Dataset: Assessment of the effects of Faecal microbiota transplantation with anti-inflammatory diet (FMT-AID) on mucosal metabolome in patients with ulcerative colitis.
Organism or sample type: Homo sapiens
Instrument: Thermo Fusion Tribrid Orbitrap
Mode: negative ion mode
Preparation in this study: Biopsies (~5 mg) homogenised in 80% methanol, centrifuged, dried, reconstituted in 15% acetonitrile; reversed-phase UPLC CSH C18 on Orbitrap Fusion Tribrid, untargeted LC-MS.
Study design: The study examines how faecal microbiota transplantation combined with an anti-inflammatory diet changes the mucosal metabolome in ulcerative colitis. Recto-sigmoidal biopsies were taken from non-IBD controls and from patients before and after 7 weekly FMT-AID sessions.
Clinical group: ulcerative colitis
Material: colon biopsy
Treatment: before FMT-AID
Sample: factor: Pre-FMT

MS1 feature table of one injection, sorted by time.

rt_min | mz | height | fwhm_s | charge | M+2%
3.29 | 198.936 | 4.2e4 | 90 | - | -
3.29 | 178.978 | 3.2e4 | 110 | - | -
3.29 | 165.894 | 3.2e4 | 87 | - | -
3.29 | 142.996 | 3.1e4 | 113 | - | -
3.29 | 240.903 | 2.0e4 | 91 | - | -
3.29 | 291.875 | 1.6e4 | 73 | - | -
3.32 | 307.856 | 4.6e4 | 82 | - | -
3.32 | 310.931 | 3.4e4 | 85 | - | -
3.32 | 88.004 | 3.2e4 | 343 | - | -
3.32 | 275.919 | 3.1e4 | 85 | - | -
3.32 | 420.842 | 2.8e4 | 73 | - | -
3.32 | 207.919 | 2.1e4 | 106 | - | -
3.35 | 229.874 | 8.4e4 | 89 | - | -
3.35 | 248.961 | 7.6e4 | 85 | - | -
3.35 | 326.904 | 3.5e4 | 83 | - | -
3.35 | 290.854 | 2.7e4 | 85 | - | -
3.35 | 240.872 | 2.5e4 | 75 | - | -
3.35 | 248.900 | 1.9e4 | 82 | - | -
3.38 | 285.909 | 2.1e5 | 90 | - | -
3.38 | 241.883 | 1.3e5 | 87 | - | -
3.38 | 335.891 | 5.9e4 | 85 | - | -
3.38 | 227.067 | 5.7e4 | 14 | - | -
3.38 | 125.873 | 3.7e4 | 83 | - | -
3.38 | 254.917 | 3.1e4 | 73 | - | -
3.38 | 236.878 | 2.9e4 | 137 | - | -
3.38 | 200.851 | 2.6e4 | 80 | - | -
3.38 | 328.904 | 2.3e4 | 82 | - | -
3.38 | 283.903 | 2.3e4 | 91 | - | -
3.38 | 237.908 | 1.9e4 | 83 | - | -
3.38 | 264.873 | 1.8e4 | 70 | - | -
3.41 | 158.978 | 1.2e5 | 97 | 1 | -
3.41 | 273.073 | 1.1e5 | 14 | - | -
3.41 | 144.067 | 8.5e4 | 38 | - | -
3.41 | 186.929 | 7.6e4 | 90 | - | -
3.41 | 258.916 | 6.9e4 | 87 | - | -
3.41 | 184.986 | 4.8e4 | 117 | - | -
3.41 | 205.936 | 4.7e4 | 89 | - | -
3.41 | 157.012 | 4.2e4 | 92 | - | -
3.41 | 288.858 | 3.8e4 | 68 | - | -
3.41 | 187.904 | 2.7e4 | 77 | - | -
3.41 | 290.063 | 2.4e4 | 12 | - | -
3.41 | 359.853 | 2.1e4 | 71 | - | -
3.41 | 244.858 | 2.0e4 | 64 | - | -
3.41 | 375.844 | 1.7e4 | 63 | - | -
3.43 | 146.938 | 1.7e5 | 90 | - | -
3.43 | 230.843 | 6.2e4 | 73 | - | -
3.43 | 221.843 | 5.4e4 | 87 | - | -
3.43 | 307.891 | 4.9e4 | 75 | - | -
3.43 | 163.941 | 4.5e4 | 87 | - | -
3.43 | 291.865 | 4.0e4 | 78 | - | -
3.43 | 263.044 | 3.1e4 | 12 | - | -
3.43 | 231.871 | 3.0e4 | 89 | - | -
3.43 | 241.824 | 2.2e4 | 56 | - | -
3.43 | 232.945 | 2.2e4 | 101 | - | -
3.43 | 223.857 | 1.6e4 | 43 | - | -
3.46 | 353.896 | 4.5e4 | 85 | - | -
3.46 | 102.949 | 4.1e4 | 90 | - | -
3.46 | 248.904 | 2.1e4 | 82 | - | -
3.46 | 365.884 | 1.7e4 | 83 | - | -
3.46 | 89.026 | 1.6e4 | 17 | - | -
3.49 | 142.914 | 2.1e5 | 78 | - | -
3.49 | 228.846 | 1.0e5 | 71 | - | -
3.49 | 233.931 | 8.6e4 | 90 | - | -
3.49 | 360.971 | 8.1e4 | 106 | - | -
3.49 | 352.854 | 6.5e4 | 87 | - | -
3.49 | 178.880 | 5.3e4 | 64 | - | -
3.49 | 157.872 | 3.7e4 | 52 | - | -
3.49 | 159.894 | 3.1e4 | 121 | - | -
3.49 | 226.966 | 3.1e4 | 89 | - | -
3.49 | 91.005 | 2.2e4 | 23 | - | -
3.49 | 206.973 | 2.2e4 | 110 | - | -
3.49 | 183.913 | 1.9e4 | 82 | - | -
3.49 | 105.936 | 1.8e4 | 99 | - | -
3.49 | 158.893 | 1.8e4 | 106 | - | -
3.52 | 186.904 | 2.7e5 | 80 | - | -
3.52 | 157.901 | 1.2e5 | 75 | - | -
3.52 | 155.874 | 1.1e5 | 82 | - | -
3.52 | 280.826 | 9.7e4 | 73 | - | -
3.52 | 242.944 | 9.6e4 | 90 | - | -
3.52 | 303.914 | 8.8e4 | 87 | - | -
3.52 | 371.901 | 7.0e4 | 83 | - | -
3.52 | 101.941 | 6.4e4 | 87 | - | -
3.52 | 146.923 | 3.9e4 | 90 | - | -
3.52 | 142.953 | 2.4e4 | 43 | - | -
3.52 | 143.935 | 2.1e4 | 97 | - | -
3.52 | 220.909 | 1.9e4 | 77 | - | -
3.52 | 394.891 | 1.9e4 | 73 | - | -
3.52 | 340.993 | 1.8e4 | 119 | - | -
3.52 | 289.886 | 1.8e4 | 77 | - | -
3.52 | 378.919 | 1.7e4 | 57 | - | -
3.55 | 238.875 | 6.5e4 | 73 | - | -
3.55 | 236.930 | 5.3e4 | 92 | - | -
3.55 | 242.852 | 4.0e4 | 64 | - | -
3.55 | 209.834 | 3.5e4 | 85 | - | -
3.55 | 301.835 | 3.1e4 | 49 | - | -
3.55 | 375.878 | 2.7e4 | 66 | - | -
3.55 | 251.853 | 2.6e4 | 43 | - | -
3.55 | 180.879 | 2.4e4 | 57 | - | -
3.55 | 208.935 | 2.4e4 | 87 | - | -
3.55 | 147.066 | 1.6e4 | 33 | - | -
3.58 | 199.881 | 4.2e4 | 54 | - | -
3.58 | 303.041 | 3.6e4 | 103 | - | -
3.58 | 316.948 | 3.4e4 | 77 | - | -
3.58 | 426.023 | 2.9e4 | 108 | - | -
3.58 | 143.914 | 2.2e4 | 82 | - | -
3.58 | 236.886 | 2.1e4 | 70 | - | -
3.58 | 148.879 | 1.8e4 | 75 | - | -
3.58 | 282.823 | 1.7e4 | 77 | - | -
3.61 | 278.829 | 1.4e5 | 73 | - | -
3.61 | 218.817 | 5.9e4 | 83 | - | -
3.61 | 220.814 | 5.7e4 | 83 | - | -
3.61 | 275.906 | 1.7e4 | 75 | - | -
3.64 | 237.092 | 2.5e5 | 5 | 1 | -
3.64 | 267.099 | 3.0e4 | 26 | - | -
3.64 | 259.130 | 2.4e4 | 26 | - | -
3.64 | 300.121 | 1.8e4 | 12 | - | -
3.64 | 158.909 | 1.8e4 | 71 | - | -
3.64 | 304.152 | 1.7e4 | 24 | - | -
3.67 | 213.038 | 3.8e4 | 10 | - | -
3.67 | 201.125 | 2.6e4 | 26 | - | -
3.67 | 317.831 | 2.1e4 | 85 | - | -
3.67 | 127.040 | 2.0e4 | 21 | - | -
3.67 | 170.046 | 1.8e4 | 35 | - | -
3.70 | 385.963 | 3.8e4 | 10 | - | -
3.70 | 423.021 | 2.8e4 | 10 | - | -
3.70 | 313.093 | 2.8e4 | 9 | - | -
3.70 | 385.023 | 1.6e4 | 7 | - | -
3.73 | 329.086 | 2.6e5 | 10 | 1 | -
3.73 | 134.047 | 2.1e5 | 12 | - | -
3.73 | 355.034 | 1.9e5 | 12 | 1 | -
3.73 | 451.121 | 1.3e5 | 10 | 1 | -
3.73 | 266.090 | 6.6e4 | 10 | - | -
3.73 | 325.073 | 6.4e4 | 10 | - | -
3.73 | 411.013 | 5.3e4 | 10 | - | -
3.73 | 390.955 | 4.9e4 | 10 | - | -
3.73 | 138.020 | 4.3e4 | 16 | - | -
3.73 | 345.005 | 4.2e4 | 12 | - | -
3.73 | 386.972 | 3.6e4 | 10 | - | -
3.73 | 392.952 | 3.0e4 | 7 | - | -
3.73 | 385.014 | 2.9e4 | 10 | - | -
3.73 | 426.932 | 2.6e4 | 7 | - | -
3.73 | 364.057 | 2.4e4 | 14 | - | -
3.73 | 428.929 | 2.2e4 | 7 | - | -
3.73 | 400.984 | 1.9e4 | 7 | - | -
3.73 | 414.044 | 1.8e4 | 42 | - | -
3.73 | 364.067 | 1.7e4 | 7 | - | -
3.73 | 342.106 | 1.6e4 | 7 | - | -
3.76 | 384.099 | 1.7e5 | 10 | 1 | -
3.76 | 406.081 | 2.9e4 | 10 | - | -
3.76 | 609.077 | 2.5e4 | 21 | - | -
3.76 | 219.863 | 1.6e4 | 77 | - | -
3.78 | 225.897 | 2.4e5 | 89 | - | -
3.78 | 102.957 | 1.9e5 | 56 | - | -
3.78 | 215.869 | 1.8e5 | 83 | - | -
3.78 | 128.960 | 1.4e5 | 16 | - | -
3.78 | 205.840 | 1.3e5 | 85 | - | -
3.78 | 217.866 | 1.1e5 | 85 | - | -
3.78 | 160.842 | 1.0e5 | 30 | - | -
3.78 | 162.839 | 9.2e4 | 26 | - | -
3.78 | 219.845 | 8.5e4 | 85 | - | -
3.78 | 265.851 | 7.8e4 | 85 | - | -
3.78 | 104.954 | 7.2e4 | 30 | - | -
3.78 | 164.927 | 6.7e4 | 92 | - | -
3.78 | 215.033 | 6.0e4 | 12 | - | -
3.78 | 180.900 | 5.1e4 | 89 | - | -
3.78 | 267.848 | 5.1e4 | 85 | - | -
3.78 | 92.928 | 4.5e4 | 14 | - | -
3.78 | 199.899 | 3.5e4 | 87 | - | -
3.78 | 178.872 | 3.2e4 | 52 | - | -
3.78 | 164.836 | 2.9e4 | 38 | - | -
3.78 | 445.008 | 2.8e4 | 37 | - | -
3.78 | 94.925 | 2.8e4 | 14 | - | -
3.78 | 170.871 | 2.6e4 | 59 | - | -
3.78 | 187.874 | 2.6e4 | 54 | - | -
3.78 | 136.910 | 2.5e4 | 85 | - | -
3.78 | 127.870 | 2.5e4 | 82 | - | -
3.78 | 544.238 | 2.4e4 | 23 | - | -
3.78 | 228.064 | 2.4e4 | 9 | - | -
3.78 | 238.932 | 2.4e4 | 33 | - | -
3.78 | 191.995 | 2.0e4 | 9 | - | -
3.78 | 166.924 | 2.0e4 | 90 | - | -
3.78 | 264.935 | 1.9e4 | 12 | - | -
3.78 | 189.871 | 1.9e4 | 82 | - | -
3.78 | 104.035 | 1.8e4 | 10 | - | -
3.78 | 172.868 | 1.7e4 | 75 | - | -
3.78 | 182.897 | 1.7e4 | 83 | - | -
3.78 | 148.950 | 1.7e4 | 82 | - | -
3.81 | 227.894 | 7.4e4 | 87 | - | -
3.81 | 180.973 | 6.8e4 | 96 | - | -
3.81 | 135.902 | 5.9e4 | 90 | - | -
3.81 | 185.845 | 5.0e4 | 50 | - | -
3.81 | 384.033 | 4.3e4 | 68 | - | -
3.81 | 515.163 | 1.9e4 | 7 | - | -
3.84 | 237.088 | 1.7e5 | 14 | 1 | -
3.84 | 176.875 | 1.1e5 | 59 | - | -
3.84 | 275.880 | 7.0e4 | 87 | - | -
3.84 | 183.848 | 6.9e4 | 61 | - | -
3.84 | 304.035 | 5.7e4 | 19 | - | -
3.84 | 404.999 | 3.1e4 | 16 | - | -
3.84 | 384.997 | 2.3e4 | 12 | - | -
